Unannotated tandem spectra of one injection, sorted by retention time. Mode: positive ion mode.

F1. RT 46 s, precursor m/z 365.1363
365.1342	100
235.1056	16
173.0571	14
279.0253	14
126.0548	13
183.0934	13
288.0693	13
337.1369	13
213.1179	12
345.0630	12
195.0668	12
204.0606	12
181.0905	12
302.0957	12
357.9499	12
205.0785	11
310.1364	11
312.1526	11
183.8014	11
223.0985	11
303.0881	11
355.2585	11
235.0599	11
346.9895	11
99.9051	10
140.1141	10
148.0639	10
286.3478	10
345.1258	10
154.9734	10
156.1386	10
231.0301	10
275.9854	10
287.1557	10
130.0836	10
327.0594	10

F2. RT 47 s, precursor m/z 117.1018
117.1016	100
100.0751	18
101.0582	17
99.0413	11
101.0786	10
99.0756	8

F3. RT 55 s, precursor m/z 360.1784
163.0761	100
105.0352	23
183.1044	17
181.0893	17
181.0474	14
345.1620	13
358.2005	13
167.0762	13
164.0804	10
225.1396	9
225.1113	9
225.0471	9
200.0864	9
145.0770	8
148.0103	8
203.0505	8
238.0678	8
289.0850	8
108.0435	8
187.0954	8
313.1642	8
314.1710	8
323.1591	8
342.1219	8
106.0342	7
110.0675	7
216.1286	7
340.2054	7
189.1210	7
157.0831	7
158.0790	7
174.1197	7
332.0529	7
118.0875	7
198.1210	7
199.1048	7

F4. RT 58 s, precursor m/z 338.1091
338.1089	100
155.0376	49
183.1035	47
223.1073	30
180.0957	29
271.1095	28
273.0638	28
203.1386	27
207.0872	26
284.9499	26
152.1233	25
184.0385	25
204.1257	25
105.0317	25
181.0814	25
205.0993	25
131.0534	24
134.0514	24
157.0813	24
195.0610	24
239.9365	24
232.0491	23
286.1423	23
320.2750	23
257.0493	23
260.1788	23
177.1124	22
182.0993	22
299.7574	22
286.0684	21
89.0581	21
117.0982	21
156.1087	21
271.1422	21
130.0812	20
224.1090	20

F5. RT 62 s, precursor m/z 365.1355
365.1355	100
136.0611	59
233.0800	50
85.0283	32
169.1145	30
183.1048	29
203.0620	29
158.9127	29
125.0589	28
167.0699	27
144.0971	27
211.1459	27
216.1403	27
312.1590	26
166.0936	26
223.0903	26
185.0807	25
236.0632	25
231.1596	24
363.1202	23
162.0528	23
179.1418	23
188.0674	23
214.0006	23
228.0541	23
271.0766	23
279.1144	23
205.0923	23
142.0523	22
286.1690	22
345.1141	22
205.0212	22
327.1703	22
348.1414	22
105.0357	21
173.1114	21

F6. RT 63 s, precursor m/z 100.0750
100.0746	100
88.0256	34
83.0511	32

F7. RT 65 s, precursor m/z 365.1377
365.1401	100
233.0795	45
167.0660	19
177.0832	18
184.0627	17
181.0840	16
287.1216	14
146.1277	14
228.0662	14
116.0722	14
183.1177	14
303.1239	14
199.0646	14
229.1422	13
332.1800	13
171.1060	13
177.1109	13
271.0898	13
157.0439	12
173.1193	12
102.9277	12
183.0994	12
284.1669	12
356.9197	12
186.0796	11
182.1234	11
200.0874	11
247.1581	11
163.0057	11
169.0503	11
233.1283	11
234.1462	11
350.4040	11
195.0304	11
291.1472	11
110.0717	10

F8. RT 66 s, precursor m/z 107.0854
107.0867	100
105.0724	30

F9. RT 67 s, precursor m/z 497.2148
337.1037	100
185.0806	51
338.1115	32
365.1339	28
181.0741	17
261.1039	16
340.0992	14
398.0631	13
170.0545	13
280.1283	13
375.2118	13
155.0647	13
461.1959	13
310.1569	12
253.0966	12
299.1037	12
185.0510	12
308.0914	12
233.0827	12
267.1505	12
319.0452	12
210.0829	11
339.1639	11
361.1078	11
178.0580	11
257.1450	11
289.1494	11
347.1407	11
224.2726	11
328.1850	11
115.0401	11
167.0685	11
197.0733	11
283.0269	11
186.0312	10
217.1087	10

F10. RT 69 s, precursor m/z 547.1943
337.1020	100
338.1107	27
233.0737	22
229.1060	18
373.1660	17
231.0145	17
227.0226	15
531.2665	15
232.1731	14
330.1974	14
449.1476	14
337.1478	14
359.2743	14
131.0647	13
339.1220	13
372.1146	13
179.1125	13
220.0859	13
255.3183	13
163.0717	12
365.1316	12
164.0937	12
373.2044	12
424.1201	12
311.1063	12
336.1989	12
328.1453	11
289.2845	11
366.1210	11
385.1648	11
243.0470	10
365.1913	10
389.1700	10
433.2154	10
335.0008	10
361.0851	10

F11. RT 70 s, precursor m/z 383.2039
225.1079	100
183.0975	95
223.0962	60
115.0465	22
118.0898	22
287.1250	22
367.2191	21
225.0444	21
209.0772	20
210.0815	20
203.1159	20
224.0952	19
232.1103	19
205.0811	19
363.1280	19
333.0755	19
199.0991	19
170.1272	18
181.0680	18
200.0453	18
157.0826	17
174.1592	17
197.0754	17
206.0872	17
367.2762	17
115.1169	16
249.0712	16
333.0465	16
224.1705	16
116.0765	15
181.0962	15
205.0412	15
381.1223	14
311.2573	14
125.0945	13
226.1192	13

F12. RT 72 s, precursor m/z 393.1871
233.0798	100
183.0997	43
261.1110	28
141.0873	26
205.0910	24
225.1099	22
391.2574	22
234.0849	22
217.1046	21
107.0829	19
209.0742	19
182.9371	18
181.0916	18
136.0820	18
197.1152	17
101.1106	17
118.0876	16
178.1322	16
285.2082	16
243.1680	16
304.0781	16
206.0643	16
165.1369	15
125.0945	15
235.0626	15
358.1261	15
248.1403	14
377.3266	14
227.0946	14
213.1146	14
182.0810	14
217.0736	14
210.0814	13
246.1123	13
356.1164	13
241.0493	13

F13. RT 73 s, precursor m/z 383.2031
183.1000	100
225.1092	96
223.0943	66
381.1663	26
200.0797	25
75.0474	24
182.0911	23
308.1193	23
180.0609	22
250.1138	22
352.1624	22
83.0837	21
368.1641	21
152.8990	20
211.1343	20
238.1047	20
162.0731	19
199.0623	19
225.1605	18
116.0829	18
247.1049	18
141.1062	17
181.0851	17
279.1045	17
99.0425	17
133.1048	17
165.0883	17
321.1505	17
227.0885	17
368.0955	16
152.0914	16
222.7658	16
224.0345	16
175.1364	16
221.0424	16
239.0965	16

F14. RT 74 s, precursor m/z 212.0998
149.0606	100
105.0330	38
150.0630	15
167.0726	10
195.1196	8
125.0604	7
86.0671	7
107.0466	6
175.0838	6
151.0447	6
170.1350	6
164.0353	6
177.1057	6
100.1137	6
155.0747	6
171.0983	6
93.0316	5
189.1103	5
193.1307	5
196.1292	5
135.0729	5
195.1582	5
106.0349	5
120.0768	5
85.0393	5
129.0630	5
163.0312	5
165.1012	5
166.1321	5
150.0319	5
162.0048	5
145.0676	5
165.0565	5
195.0703	5
110.0363	5
153.0881	5

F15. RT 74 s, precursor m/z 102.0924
102.0929	100
81.5220	29
99.5258	23

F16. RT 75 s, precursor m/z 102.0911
102.0893	100
79.0181	80
97.0271	39
100.0660	16
92.0944	12
88.0293	8
99.8692	6

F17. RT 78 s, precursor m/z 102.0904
88.0237	100
100.0302	82
79.0154	75
97.0251	73

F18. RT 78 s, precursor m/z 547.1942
337.1050	100
369.1223	26
183.0998	22
129.0968	22
299.9983	21
113.9744	20
211.1517	20
115.9566	19
337.2048	19
300.1533	19
387.0399	18
389.1602	18
545.1381	18
151.0367	18
326.1501	18
365.1285	18
202.1142	18
126.0546	17
338.1062	17
188.0718	17
357.0399	17
225.9996	16
105.9463	16
195.0443	16
232.1036	16
353.0920	16
384.1358	16
241.0679	15
271.0571	15
350.1473	15
339.1029	15
215.8512	14
378.0589	14
213.0422	14
233.0980	14
384.1007	13

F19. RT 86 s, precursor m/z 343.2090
183.0996	100
163.0760	20
184.1018	14
105.0328	11
132.1006	9
164.0781	5
181.0518	5
181.0788	4
158.0143	3
106.0363	3

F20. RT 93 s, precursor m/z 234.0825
234.0808	100
201.1177	63
120.0984	61
139.0757	60
206.8668	56
232.1155	56
190.1257	55
169.1251	52
202.0732	52
115.0784	51
115.0933	49
170.0881	49
189.1074	47
199.1024	47
120.0745	46
183.1010	46
152.1232	44
113.0636	41
217.0940	40
101.0591	39
125.0655	39
177.0487	37
202.7674	37
127.0743	35
217.1141	34
176.0688	33
150.0950	32
229.0427	32
215.1332	31
219.0873	31
201.1516	28
216.1607	28
197.1262	26
149.1395	25
157.0462	25
199.1268	23

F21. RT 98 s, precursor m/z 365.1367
365.1386	100
183.1011	24
167.0720	21
173.0433	14
149.0594	14
195.0608	14
163.0386	13
204.1283	13
161.0598	13
188.0919	13
329.1651	12
328.1740	12
292.0363	12
185.0795	12
233.0800	12
338.1662	12
350.1172	12
188.0712	11
277.1253	11
162.0755	11
190.1476	11
193.0449	11
170.0933	10
215.2061	10
164.0886	10
311.1518	10
349.2994	10
181.0651	10
205.0809	10
291.0385	10
165.0525	9
175.1118	9
181.0863	9
328.9920	9
359.2440	9
132.9878	8

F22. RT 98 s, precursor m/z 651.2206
337.1042	100
338.1077	29
339.1086	11
337.1690	10
531.1931	8
297.0640	7
339.1483	7
257.0649	7
365.1384	7
325.1060	7
281.0238	7
307.1255	7
117.0529	6
149.0569	6
248.1496	6
267.1114	6
304.1646	6
336.7932	6
366.1324	6
572.8787	6
320.1609	6
342.0815	6
397.0998	6
465.0457	6
493.0926	6
133.0474	5
173.1479	5
258.1689	5
281.0971	5
352.7295	5
449.1222	5
342.0263	5
185.1212	5
301.9292	5
321.9667	5
323.1198	5

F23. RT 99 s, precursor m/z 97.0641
97.0636	100
78.9880	23

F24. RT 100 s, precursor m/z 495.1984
337.1065	100
185.0806	56
115.0386	24
338.1088	23
186.0827	23
347.1375	19
221.0813	13
198.0820	13
251.0897	12
133.0497	11
148.1023	11
168.0669	11
397.6547	11
163.0082	11
225.1146	11
293.0360	10
133.1025	10
416.2236	10
151.0488	10
197.1151	10
256.1639	10
337.1618	10
150.0975	10
222.1639	10
183.0634	9
257.1320	9
267.1765	9
295.1632	9
399.1306	9
493.0973	9
97.0251	9
181.0946	9
265.0622	9
493.1635	9
180.0809	9
281.1239	9

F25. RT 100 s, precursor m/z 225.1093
225.1100	100
125.0908	23
207.1478	21
107.0869	19
180.0235	15
191.0653	14
134.8604	13
127.1146	13
192.0657	13
117.8500	13
143.1132	12
146.1445	12
190.1293	12
208.1037	12
115.9651	12
103.9161	12
167.1096	12
133.9869	12
105.0336	12
121.0698	11
161.0977	11
166.1200	11
143.9563	11
163.1097	11
208.1337	11
132.8984	11
183.0634	11
202.9260	11
209.1460	11
109.1020	10
197.1597	10
206.0856	10
167.0402	10
115.1104	10
143.0490	10
203.0138	10

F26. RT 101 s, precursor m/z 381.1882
181.0848	100
223.0923	64
225.1054	55
183.0995	35
289.0952	26
182.0917	21
185.0726	21
199.0635	20
113.0679	20
181.0552	19
366.1415	19
175.0416	18
115.0806	18
200.0605	18
221.1606	18
230.0818	18
251.1995	18
278.0958	17
379.2578	17
280.1681	16
352.0728	16
168.0359	16
299.1379	16
182.9451	16
195.0753	15
221.0784	15
227.2713	15
362.2012	15
127.0451	15
224.1012	15
139.1155	14
237.0691	14
257.0554	14
319.1942	14
98.9732	14
85.0246	14

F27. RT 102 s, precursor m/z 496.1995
337.1023	100
185.0805	38
338.1075	25
347.1389	13
184.0680	11
225.1134	11
198.1295	11
251.0874	11
297.1243	11
167.1096	11
299.1140	11
197.0774	11
167.0674	10
227.0991	10
234.2160	10
303.1187	9
479.1974	9
293.1891	9
299.1483	9
184.1705	9
114.0296	9
295.1015	9
236.0907	9
97.0290	9
349.1399	9
248.0745	8
299.2102	8
307.2685	8
116.0679	8
196.0978	8
255.1182	8
259.0832	8
149.0570	8
186.0796	8
269.0643	8
339.1095	8

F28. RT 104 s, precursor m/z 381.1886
223.0941	100
225.1139	87
181.0843	47
224.0968	38
226.1040	38
183.0999	36
195.0627	25
142.0925	22
222.1935	21
110.8802	20
195.1024	20
170.1192	20
308.1750	19
145.0531	19
191.0697	19
203.1270	19
220.1241	19
294.0883	18
175.0705	18
147.0711	17
218.1467	17
147.0390	16
182.0937	16
207.0984	16
277.1617	16
324.0781	16
185.0509	16
209.0770	16
127.0361	16
225.0322	16
167.0325	15
156.1383	15
193.9795	15
162.0801	15
347.2406	15
173.1561	14

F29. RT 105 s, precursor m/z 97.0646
97.0647	100
96.9976	38
97.0328	36
97.3523	26

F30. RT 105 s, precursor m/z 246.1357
132.0283	100
188.0670	70
211.1256	62
95.0502	54
100.0499	51
183.1117	51
228.1530	48
98.0557	46
153.0919	46
140.0313	46
175.1072	44
181.1373	43
229.1046	43
97.0661	41
133.0657	41
179.1150	41
129.0989	40
205.0551	40
189.0636	38
197.0842	38
231.0838	38
190.1420	37
200.1293	37
92.1248	36
129.0718	36
138.0614	36
169.0862	36
227.1153	36
229.1599	35
93.0717	35
133.0955	34
151.0902	34
215.1447	34
218.1642	34
127.1280	33
166.0781	33

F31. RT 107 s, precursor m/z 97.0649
97.0632	100
95.0014	2

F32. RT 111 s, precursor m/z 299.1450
268.0715	100
283.1747	82
153.0907	76
281.1265	51
99.0424	49
223.0477	48
81.0721	44
257.2594	44
125.0989	44
199.0595	43
265.1397	43
86.0947	42
229.1710	42
253.0143	42
262.1027	40
187.1797	39
193.0946	39
226.0831	39
266.1636	39
123.0816	37
263.1593	37
101.0606	36
282.1212	36
283.2576	36
284.1805	36
252.1550	35
280.0583	35
138.0905	34
155.0696	34
263.1013	34
134.9896	34
144.1428	34
208.9591	34
251.1144	33
113.0594	32
167.1044	32

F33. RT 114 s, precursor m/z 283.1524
283.1524	100
223.0874	39
221.1172	37
249.1494	36
267.1693	34
183.1010	30
144.0827	28
239.1455	28
184.0733	27
221.9772	26
240.9873	26
267.1405	26
140.0690	26
163.0817	25
173.0961	25
107.0807	25
187.0736	24
205.1198	24
105.0356	24
213.9714	24
243.0810	24
218.0821	23
97.0877	23
100.1116	23
109.0791	23
237.1332	23
248.1125	23
119.0832	23
141.0164	23
179.8421	22
244.0489	22
173.0823	22
241.1355	22
161.0673	21
185.1199	21
83.0601	21

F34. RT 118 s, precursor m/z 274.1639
274.1625	100
174.0779	55
197.0509	49
215.0855	49
99.0444	43
128.0711	38
97.0309	33
260.2074	31
256.1595	30
193.8854	28
183.1017	28
169.1251	27
231.1111	27
229.0638	26
116.0357	25
124.0804	25
181.0785	25
223.0951	25
188.1301	25
142.0996	23
101.0594	23
181.0411	23
183.0741	23
90.9362	23
118.0918	23
137.0599	22
156.0690	22
179.0699	22
183.1252	22
194.1485	22
258.1018	22
169.0811	22
171.0773	22
237.1333	22
141.0966	22
167.0620	22

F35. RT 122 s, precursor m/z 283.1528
283.1504	100
223.0923	19
203.1045	18
183.1048	16
205.1180	15
281.2007	14
87.0436	14
203.0252	13
249.1535	12
137.0996	12
195.1776	10
257.0701	10
126.0992	10
191.1028	10
207.0914	10
242.0936	10
252.0605	10
112.0872	10
115.0721	10
267.1486	10
199.1101	10
265.1950	10
170.9968	9
175.1127	9
221.1253	9
97.0310	9
216.0206	9
267.1657	9
169.0451	9
224.1000	9
257.1034	9
277.0329	9
139.1109	9
144.0709	9
264.1598	9
129.0720	9

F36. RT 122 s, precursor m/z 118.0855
118.0863	100
93.0488	20
106.0343	12

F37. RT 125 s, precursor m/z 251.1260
251.1260	100
215.0909	6
239.9179	6
215.1321	6
167.0788	6
238.0680	5
84.0815	5
217.1396	5
157.0513	5
187.1001	5
206.1099	5
161.0952	5
233.1358	5
119.0508	5
169.1254	5
154.0416	4
236.9406	4
101.0586	4
234.1491	4
235.2150	4
244.1485	4
102.0944	4
214.0850	4
197.1263	4
203.1526	4
218.1469	4
165.0883	4
199.1107	4
173.0591	4
214.1185	4
217.1139	4
222.1669	4
109.0733	4
207.0699	4
141.1156	4
159.0781	4

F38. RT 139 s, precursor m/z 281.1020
268.0695	100
281.0996	97
167.0705	89
127.0341	82
263.0952	70
259.0594	62
153.0902	58
263.1266	56
220.1317	55
279.1194	54
189.0945	49
225.1069	48
198.0848	45
208.1440	45
279.1756	45
181.0883	44
221.0410	43
263.1764	43
192.1365	42
94.0659	41
111.0793	41
220.0712	40
187.0493	40
112.0893	39
185.0809	39
277.0466	39
133.0842	38
265.1440	37
207.0556	37
250.0844	36
113.1334	36
237.0845	36
125.0567	35
187.0955	35
114.0933	34
162.0883	34

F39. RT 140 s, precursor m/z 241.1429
241.1406	100
99.0428	32
223.1332	23
143.1061	21
205.1208	21
163.0798	19
225.1507	18
181.0831	16
93.0680	16
161.0992	16
207.1380	15
223.0912	15
123.1214	14
125.0970	13
211.1329	13
222.0974	13
199.0680	13
120.0832	13
139.1179	13
105.0732	12
180.9930	12
225.1142	12
151.1124	12
130.0993	11
180.0636	11
199.1444	11
187.1099	11
155.1117	11
90.0551	11
152.1478	11
98.0578	11
119.0898	11
161.0624	11
177.0990	10
153.0916	10
109.0979	10

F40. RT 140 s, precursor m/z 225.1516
225.1549	100
207.0660	78
181.0507	74
209.0784	66
207.1440	66
85.0308	55
105.0683	51
123.1180	41
166.0562	41
189.1289	41
209.1542	40
155.0716	35
91.0558	33
167.0681	33
149.0965	33
111.0834	32
125.1034	31
196.9031	31
204.0773	30
207.1070	30
113.0658	29
141.9575	29
170.1271	29
125.0589	28
149.9295	27
123.1456	27
151.1158	27
189.0909	27
109.0294	26
110.0967	26
123.0512	26
178.1216	26
185.0807	26
119.0855	25
102.9720	25
118.0746	25

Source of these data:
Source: Homo sapiens
Acquired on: maXis
Preparation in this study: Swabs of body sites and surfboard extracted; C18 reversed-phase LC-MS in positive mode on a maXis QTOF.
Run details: method: C18 reversed phase, positive mode, maXis; material: skin swab: Mouth
Study: Surferbiome Ireland
MassIVE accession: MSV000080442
